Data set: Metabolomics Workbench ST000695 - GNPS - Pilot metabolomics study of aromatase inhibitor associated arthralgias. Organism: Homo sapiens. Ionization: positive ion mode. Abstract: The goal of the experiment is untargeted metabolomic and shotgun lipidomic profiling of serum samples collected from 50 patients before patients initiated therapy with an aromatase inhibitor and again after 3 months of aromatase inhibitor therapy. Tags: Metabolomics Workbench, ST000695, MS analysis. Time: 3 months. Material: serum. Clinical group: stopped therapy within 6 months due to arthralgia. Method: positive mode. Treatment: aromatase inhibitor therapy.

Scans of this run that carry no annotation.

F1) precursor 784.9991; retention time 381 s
**vs, 50-100%** 184.0732
**s, 15-50%** 185.0760
**m, 4-15%** 186.0773
**w, 0-4%** 124.9996, 782.0551

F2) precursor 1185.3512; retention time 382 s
**vs, 50-100%** 782.5643, 806.5671
**s, 15-50%** 758.5652
**m, 4-15%** 184.0739, 783.5849, 805.5408, 804.5530, 759.5601, 807.5867, 804.5294, 829.5721
**w, 0-4%** 828.5566, 780.5654, 781.5734, 784.5734, 794.5473, 820.5991, 780.5252, 830.5386, 808.6025, 759.6046, 796.5782

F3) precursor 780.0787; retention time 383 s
**vs, 50-100%** 759.5721, 758.5687
**s, 15-50%** 760.5750, 184.0733
**m, 4-15%** 185.0758

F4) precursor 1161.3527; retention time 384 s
**vs, 50-100%** 758.5667, 782.5659
**s, 15-50%** 806.5677
**m, 4-15%** 184.0730, 759.5693, 1161.3365, 780.5517, 781.5528, 783.5670, 804.5442
**w, 0-4%** 805.5551

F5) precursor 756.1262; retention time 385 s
**vs, 50-100%** 184.0730
**m, 4-15%** 185.0738
**w, 0-4%** 124.9996

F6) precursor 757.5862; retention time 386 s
**vs, 50-100%** 184.0726
**m, 4-15%** 185.0775
**w, 0-4%** 575.4990, 755.1374, 124.9991

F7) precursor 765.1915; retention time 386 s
**vs, 50-100%** 623.4987, 624.5029
**s, 15-50%** 579.5297, 184.0726, 580.5369
**w, 0-4%** 454.2831, 754.5524

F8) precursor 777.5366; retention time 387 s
**vs, 50-100%** 777.5424
**m, 4-15%** 502.3322, 478.3270, 758.5657, 649.4207, 184.0729
**w, 0-4%** 575.4998, 737.4424, 605.5508, 737.4664, 575.5138, 521.3163, 664.2687, 775.0724, 761.5792, 362.1722, 503.3318, 759.5795, 185.0854, 718.4736, 649.9164, 637.4123

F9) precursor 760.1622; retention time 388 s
**vs, 50-100%** 184.0729
**s, 15-50%** 185.0762
**m, 4-15%** 124.9999
**w, 0-4%** 757.1333, 86.0977

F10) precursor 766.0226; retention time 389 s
**vs, 50-100%** 624.5042, 625.5140
**s, 15-50%** 580.5359, 184.0720
**m, 4-15%** 732.5504, 623.5014, 756.5443, 579.5289, 758.5691
**w, 0-4%** 313.2686, 755.5663, 185.0731

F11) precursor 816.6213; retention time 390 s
**vs, 50-100%** 758.5682
**s, 15-50%** 816.6103, 184.0732
**w, 0-4%** 808.5827

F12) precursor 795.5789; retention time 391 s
**vs, 50-100%** 579.5320, 795.5747
**s, 15-50%** 778.5568, 184.0729
**m, 4-15%** 784.5826, 782.5626, 758.5674, 654.5511
**w, 0-4%** 785.5863, 783.5724, 781.5521, 786.5835, 185.0746

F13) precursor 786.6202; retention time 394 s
**vs, 50-100%** 184.0729
**s, 15-50%** 185.0761, 186.0777
**m, 4-15%** 784.0626, 124.9997

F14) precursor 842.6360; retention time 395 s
**vs, 50-100%** 784.5831
**s, 15-50%** 842.6321
**m, 4-15%** 184.0730

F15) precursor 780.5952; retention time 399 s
**vs, 50-100%** 758.5657, 759.5692, 184.0730
**m, 4-15%** 721.4729, 597.4807, 639.5201
**w, 0-4%** 185.0759, 575.5005

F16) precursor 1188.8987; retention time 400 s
**vs, 50-100%** 784.5815, 785.5861
**s, 15-50%** 808.5800, 809.5831
**m, 4-15%** 184.0723, 786.5878, 810.5931, 758.5669
**w, 0-4%** 759.5724, 766.5706, 773.5854, 792.5827, 807.5641, 834.6053, 806.5677

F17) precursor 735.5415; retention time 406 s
**vs, 50-100%** 184.0730
**s, 15-50%** 185.0761
**m, 4-15%** 733.2083
**w, 0-4%** 124.9993

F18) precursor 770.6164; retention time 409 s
**vs, 50-100%** 184.0729, 761.5836, 762.5867
**s, 15-50%** 760.5768, 185.0754, 763.5886
**m, 4-15%** 186.0771

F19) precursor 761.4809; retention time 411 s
**vs, 50-100%** 184.0728
**s, 15-50%** 185.0756
**m, 4-15%** 759.1432, 125.0001, 184.9616
**w, 0-4%** 86.0977, 497.3418, 496.3344

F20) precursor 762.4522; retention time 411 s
**vs, 50-100%** 184.0729
**s, 15-50%** 185.0761
**m, 4-15%** 186.0773, 760.1418
**w, 0-4%** 124.9997

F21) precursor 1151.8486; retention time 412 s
**vs, 50-100%** 760.5837, 782.5637
**s, 15-50%** 761.5854, 783.5685, 1151.8597
**m, 4-15%** 184.0728, 762.5959, 723.5039
**w, 0-4%** 745.5892, 746.5983, 723.4742, 747.5688, 599.4964, 759.5626

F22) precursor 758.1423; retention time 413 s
**vs, 50-100%** 184.0730
**w, 0-4%** 125.0003, 739.6088

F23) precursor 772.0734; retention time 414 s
**vs, 50-100%** 184.0733, 760.5775
**s, 15-50%** 761.5864
**m, 4-15%** 185.0755, 772.0712, 723.4889, 724.4918, 600.5002, 766.5760
**w, 0-4%** 124.9986, 599.4881, 763.5961, 769.1131

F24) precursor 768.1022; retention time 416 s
**vs, 50-100%** 184.0729
**s, 15-50%** 760.5831, 758.5667
**m, 4-15%** 627.5365
**w, 0-4%** 761.5849

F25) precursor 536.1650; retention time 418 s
**vs, 50-100%** 536.1673, 281.0509
**s, 15-50%** 503.1069, 519.1380, 415.0387, 299.0609
**m, 4-15%** 326.9660, 341.0145, 147.0661, 221.0833, 149.0441, 223.0616, 359.0229
**w, 0-4%** 265.0143, 73.0486, 207.0314

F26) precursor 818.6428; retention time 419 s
**vs, 50-100%** 760.5809, 810.5974, 184.0727
**m, 4-15%** 677.5434
**w, 0-4%** 811.5904, 809.6432, 786.5784

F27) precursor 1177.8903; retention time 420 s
**vs, 50-100%** 786.5985, 760.5836, 810.5905
**s, 15-50%** 787.6019, 808.5820, 811.5894, 782.5679, 184.0727, 783.5728
**m, 4-15%** 809.5852, 761.5750, 758.5529, 758.5754, 784.5588, 748.5847, 762.5919
**w, 0-4%** 782.6058, 759.6055, 834.5869, 749.5006, 749.5670, 749.6085, 787.6508, 775.6144, 808.6133, 784.5845, 761.6099, 746.6198, 734.5667, 759.5627

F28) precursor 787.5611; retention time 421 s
**vs, 50-100%** 184.0728
**s, 15-50%** 185.0756, 785.0754
**m, 4-15%** 124.9999
**w, 0-4%** 184.9617, 86.0978, 525.3725, 524.3699, 604.5341

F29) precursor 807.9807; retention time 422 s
**vs, 50-100%** 787.6011, 786.5975
**s, 15-50%** 184.0731, 788.6036
**w, 0-4%** 185.0753

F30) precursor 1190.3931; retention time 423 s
**vs, 50-100%** 786.5953, 808.5769
**s, 15-50%** 810.5915, 760.5800, 787.5953
**m, 4-15%** 774.5895, 184.0725, 834.5921, 811.6002, 784.5893, 809.5754, 788.6066, 749.4991
**w, 0-4%** 783.5568, 784.5594, 772.6011, 770.6016, 812.6334, 772.6256, 761.5756, 782.5688, 806.5569, 812.6067

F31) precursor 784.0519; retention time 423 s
**vs, 50-100%** 184.0732
**m, 4-15%** 761.5844, 762.5859, 185.0771, 760.5838
**w, 0-4%** 763.5919, 124.9995, 765.6256

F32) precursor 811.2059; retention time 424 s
**vs, 50-100%** 184.0729
**w, 0-4%** 124.9998, 185.0758, 807.9969, 86.0974

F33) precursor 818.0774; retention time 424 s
**vs, 50-100%** 818.0735
**s, 15-50%** 810.5959, 184.0734
**m, 4-15%** 506.3542, 760.5947, 808.5961, 675.9357
**w, 0-4%** 787.6119, 786.5803, 604.5464, 786.5974, 526.3253, 808.5599, 503.3260, 782.5611, 507.3616, 811.5788, 506.3746, 807.5993, 806.5561, 526.3537, 502.3367, 789.4774, 765.4851, 655.5914, 787.5847, 527.3174, 812.6265, 810.6965, 766.4831, 86.0958, 185.0752, 789.4655, 782.6005, 124.9979, 186.0823

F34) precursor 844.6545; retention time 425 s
**vs, 50-100%** 786.5988
**s, 15-50%** 844.6487
**m, 4-15%** 184.0733

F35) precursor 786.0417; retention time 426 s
**vs, 50-100%** 184.0731
**w, 0-4%** 784.0775, 124.9999

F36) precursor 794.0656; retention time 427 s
**vs, 50-100%** 760.5809, 184.0729
**s, 15-50%** 786.5970, 784.5820, 653.5464, 652.5343
**m, 4-15%** 787.5974, 783.5787, 782.5652, 759.5714
**w, 0-4%** 788.6027, 794.0567, 758.5789

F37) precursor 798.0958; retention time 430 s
**vs, 50-100%** 184.0732
**s, 15-50%** 786.5947, 787.6006
**m, 4-15%** 798.0878, 749.5076, 185.0759
**w, 0-4%** 625.5162, 750.5095, 779.6412, 124.9996

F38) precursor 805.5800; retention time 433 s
**vs, 50-100%** 805.5727
**s, 15-50%** 747.5994, 184.0739, 786.5999
**m, 4-15%** 253.0895, 787.6028, 506.3531
**w, 0-4%** 796.6001, 502.3206, 797.5939, 603.5298, 746.4758, 774.5921, 254.0907, 782.5896, 747.6345, 663.4441, 185.0777, 783.5815, 781.5568, 664.2623, 798.5741, 622.4789, 664.5660, 782.5403, 765.4753, 803.0391, 775.5862, 760.5718, 664.6142, 746.5547, 195.0341, 636.5453, 746.6251, 502.3402, 760.6151

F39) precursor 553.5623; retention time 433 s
**vs, 50-100%** 535.5271, 265.2728, 264.2693
**s, 15-50%** 517.5173
**m, 4-15%** 283.2834, 282.2797, 253.2720, 252.2687, 505.5159

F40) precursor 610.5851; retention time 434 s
**vs, 50-100%** 610.5811
**s, 15-50%** 575.4907, 59.0633
**m, 4-15%** 338.2805, 312.2628, 339.2798, 593.5077, 311.2573
**w, 0-4%** 534.5294, 574.4833, 313.2634, 337.2692, 608.6473, 264.2679, 573.4942, 516.5089, 592.5076, 552.5312, 263.2352
